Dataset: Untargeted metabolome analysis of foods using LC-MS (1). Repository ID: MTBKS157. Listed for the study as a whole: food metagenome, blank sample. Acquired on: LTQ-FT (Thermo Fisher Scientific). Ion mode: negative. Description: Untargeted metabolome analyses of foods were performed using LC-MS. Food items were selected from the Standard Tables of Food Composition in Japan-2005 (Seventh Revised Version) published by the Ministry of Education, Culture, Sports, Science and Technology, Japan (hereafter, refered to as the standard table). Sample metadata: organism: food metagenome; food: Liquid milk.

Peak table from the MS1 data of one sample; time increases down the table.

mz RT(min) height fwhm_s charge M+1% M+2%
447.293 104.92 1.2e4 17 1 19 7
463.270 104.92 8.8e3 17 1 17 13
505.370 104.92 7.2e3 14 - - -
733.538 104.92 6.1e3 14 1 42 -
765.545 104.92 5.5e3 17 1 42 -
454.271 104.92 5.1e3 17 - - -
425.236 104.92 5.0e3 53 1 23 -
655.544 104.92 4.7e3 14 - - -
451.288 104.92 4.7e3 17 1 23 -
424.952 104.92 2.5e3 14 - - -
701.531 104.92 2.4e3 26 1 37 -
715.528 104.92 2.3e3 14 - - -
765.528 104.92 1.8e3 11 - - -
1089.777 104.96 5.9e3 17 - - -
613.778 105.11 8.0e3 18 - - -
552.403 105.11 5.2e3 18 - - -
146.938 105.11 4.2e3 10 - - -
394.585 105.11 3.8e3 31 - - -
424.931 105.11 3.8e3 20 - - -
353.847 105.11 3.5e3 15 - - -
424.924 105.11 3.4e3 18 - - -
460.347 105.11 2.8e3 28 - - -
502.195 105.11 2.4e3 31 - - -
368.279 105.11 2.1e3 36 - - -
335.860 105.15 2.3e4 17 1 12 -
483.783 105.15 2.2e4 15 - - -
364.796 105.15 2.2e4 12 - - -
992.491 105.15 2.2e4 6 1 32 34
625.634 105.15 2.0e4 9 1 50 -
1124.383 105.15 1.9e4 6 - - -
1103.350 105.15 1.9e4 6 1 43 31
552.718 105.15 1.7e4 9 1 14 -
771.559 105.15 1.7e4 6 1 57 21
698.644 105.15 1.5e4 9 - - -
613.786 105.15 1.5e4 23 - - -
690.502 105.15 1.5e4 20 - - -
632.707 105.15 1.5e4 9 - - -
1064.494 105.15 1.4e4 9 1 69 -
1068.490 105.15 1.4e4 6 1 27 29
843.090 105.15 1.3e4 23 - - -
562.949 105.15 1.3e4 20 - - -
624.721 105.15 1.2e4 9 1 51 -
262.857 105.15 1.2e4 15 - - -
614.736 105.15 1.2e4 23 - - -
843.488 105.15 1.2e4 9 1 36 16
517.715 105.15 1.2e4 15 - - -
1210.417 105.15 1.1e4 6 1 57 -
918.494 105.15 1.1e4 6 - - -
1122.387 105.15 1.1e4 6 1 43 -
844.571 105.15 1.1e4 9 1 36 -
750.198 105.15 1.1e4 18 - - -
964.816 105.15 1.1e4 25 - - -
789.141 105.15 1.1e4 13 - - -
519.209 105.15 1.1e4 15 1 24 -
957.424 105.15 1.0e4 9 1 40 -
562.069 105.15 1.0e4 20 - - -
612.642 105.15 1.0e4 23 - - -
962.236 105.15 1.0e4 25 - - -
976.463 105.15 9.9e3 6 - - -
552.410 105.15 9.9e3 15 - - -
1101.354 105.15 9.9e3 6 1 67 -
770.647 105.15 9.5e3 9 1 43 -
989.413 105.15 9.2e3 6 1 40 -
778.633 105.15 9.2e3 9 - - -
677.016 105.15 9.1e3 18 - - -
561.192 105.15 9.1e3 23 - - -
747.083 105.15 8.6e3 18 - - -
516.971 105.15 8.6e3 23 - - -
1064.420 105.15 8.5e3 6 - - -
1249.276 105.15 8.5e3 9 - - -
832.532 105.15 8.5e3 6 - - -
1031.422 105.15 8.5e3 9 - - -
560.319 105.15 8.4e3 15 - - -
967.410 105.15 8.4e3 25 - - -
486.780 105.15 8.3e3 6 - - -
394.581 105.15 8.3e3 20 - - -
748.637 105.15 8.1e3 15 - - -
675.745 105.15 7.8e3 18 - - -
959.670 105.15 7.5e3 25 - - -
990.495 105.15 7.4e3 9 1 43 -
1380.954 105.15 7.1e3 20 - - -
673.217 105.15 6.9e3 20 - - -
146.938 105.15 6.8e3 9 - - -
563.831 105.15 6.8e3 23 - - -
764.609 105.15 6.5e3 9 - - -
610.563 105.15 6.4e3 23 - - -
481.132 105.15 6.2e3 15 - - -
955.430 105.15 6.2e3 13 - - -
460.341 105.15 6.1e3 18 - - -
406.790 105.15 6.1e3 12 - - -
847.059 105.15 6.1e3 23 2 152 -
813.569 105.15 5.7e3 9 - - -
518.461 105.15 5.5e3 15 - - -
1029.428 105.15 5.5e3 6 - - -
839.157 105.15 5.5e3 23 - - -
502.189 105.15 5.3e3 20 - - -
613.687 105.15 5.2e3 18 - - -
352.796 105.15 5.1e3 12 - - -
478.794 105.15 5.0e3 11 - - -
916.499 105.15 5.0e3 9 - - -
841.493 105.15 4.9e3 6 - - -
1104.775 105.15 4.8e3 15 - - -
671.959 105.15 4.8e3 18 - - -
292.867 105.15 4.7e3 12 - - -
615.788 105.15 4.7e3 20 - - -
518.834 105.15 4.7e3 20 - - -
883.501 105.15 4.6e3 9 - - -
846.063 105.15 4.6e3 23 - - -
1353.979 105.15 4.5e3 18 - - -
559.447 105.15 4.4e3 20 - - -
1343.866 105.15 4.4e3 15 - - -
681.567 105.15 4.4e3 9 - - -
966.112 105.15 4.2e3 23 - - -
518.087 105.15 4.2e3 15 - - -
1175.273 105.15 4.1e3 24 - - -
924.559 105.15 4.1e3 9 - - -
479.792 105.15 4.1e3 15 - - -
520.711 105.15 4.0e3 12 - - -
519.584 105.15 4.0e3 15 2 63 -
482.099 105.15 4.0e3 15 - - -
483.719 105.15 4.0e3 20 - - -
1062.497 105.15 3.9e3 6 - - -
1247.281 105.15 3.9e3 9 - - -
886.498 105.15 3.9e3 9 - - -
520.335 105.15 3.9e3 12 - - -
674.478 105.15 3.9e3 25 - - -
480.489 105.15 3.9e3 15 - - -
1216.411 105.15 3.9e3 6 - - -
987.417 105.15 3.8e3 9 - - -
463.712 105.15 3.8e3 9 - - -
407.778 105.15 3.8e3 12 - - -
1033.425 105.15 3.8e3 6 - - -
959.495 105.15 3.7e3 11 - - -
483.069 105.15 3.5e3 12 - - -
562.508 105.15 3.5e3 20 - - -
561.630 105.15 3.5e3 18 - - -
840.137 105.15 3.4e3 18 - - -
560.755 105.15 3.4e3 28 - - -
845.070 105.15 3.3e3 33 2 121 -
320.807 105.15 3.3e3 12 - - -
362.801 105.15 3.3e3 12 - - -
308.807 105.15 3.3e3 20 - - -
553.706 105.15 3.3e3 9 - - -
1129.394 105.15 3.2e3 18 - - -
481.776 105.15 3.1e3 15 - - -
810.492 105.15 3.1e3 9 - - -
188.932 105.15 3.1e3 12 - - -
450.503 105.15 3.0e3 20 - - -
804.556 105.15 3.0e3 9 - - -
718.596 105.15 2.9e3 9 - - -
811.499 105.15 2.9e3 6 - - -
960.953 105.15 2.8e3 18 - - -
749.417 105.15 2.8e3 15 - - -
963.524 105.15 2.7e3 15 - - -
1110.625 105.15 2.6e3 25 - - -
517.590 105.15 2.5e3 15 - - -
624.646 105.15 2.5e3 11 - - -
1105.422 105.15 2.5e3 9 - - -
451.068 105.15 2.4e3 20 - - -
745.536 105.15 2.4e3 31 - - -
449.940 105.15 2.4e3 15 - - -
564.715 105.15 2.3e3 34 - - -
448.537 105.15 2.3e3 23 - - -
957.118 105.15 2.2e3 15 - - -
448.258 105.15 2.2e3 25 - - -
750.981 105.15 2.1e3 28 - - -
480.169 105.15 2.1e3 25 - - -
527.070 105.15 2.1e3 12 - - -
516.723 105.15 2.0e3 26 - - -
1139.421 105.15 2.0e3 9 - - -
564.272 105.15 2.0e3 18 - - -
261.850 105.15 2.0e3 12 - - -
422.793 105.15 1.9e3 26 - - -
326.828 105.18 1.7e4 11 - - -
618.683 105.18 1.5e4 11 - - -
472.756 105.18 1.2e4 11 - - -
613.808 105.18 9.5e3 11 - - -
479.706 105.18 8.8e3 14 1 45 -
1120.601 105.18 7.9e3 20 - - -
1124.101 105.18 7.6e3 25 - - -
789.171 105.18 7.3e3 23 - - -
658.630 105.18 7.0e3 14 - - -
1127.624 105.18 7.0e3 18 - - -
697.561 105.18 6.8e3 14 - - -
1122.347 105.18 5.9e3 23 - - -
1125.859 105.18 5.2e3 23 - - -
328.825 105.18 4.9e3 14 - - -
474.753 105.18 4.2e3 9 - - -
1348.904 105.18 4.2e3 23 - - -
620.679 105.18 4.1e3 7 - - -
436.725 105.18 3.9e3 16 - - -
479.848 105.18 3.8e3 15 - - -
1062.424 105.18 3.7e3 9 - - -
340.852 105.18 3.4e3 17 - - -
218.867 105.18 3.4e3 24 - - -
1251.278 105.18 3.0e3 9 - - -
568.637 105.18 2.9e3 14 - - -
751.766 105.18 2.9e3 15 - - -
517.342 105.18 2.7e3 18 - - -
477.711 105.18 2.7e3 9 - - -
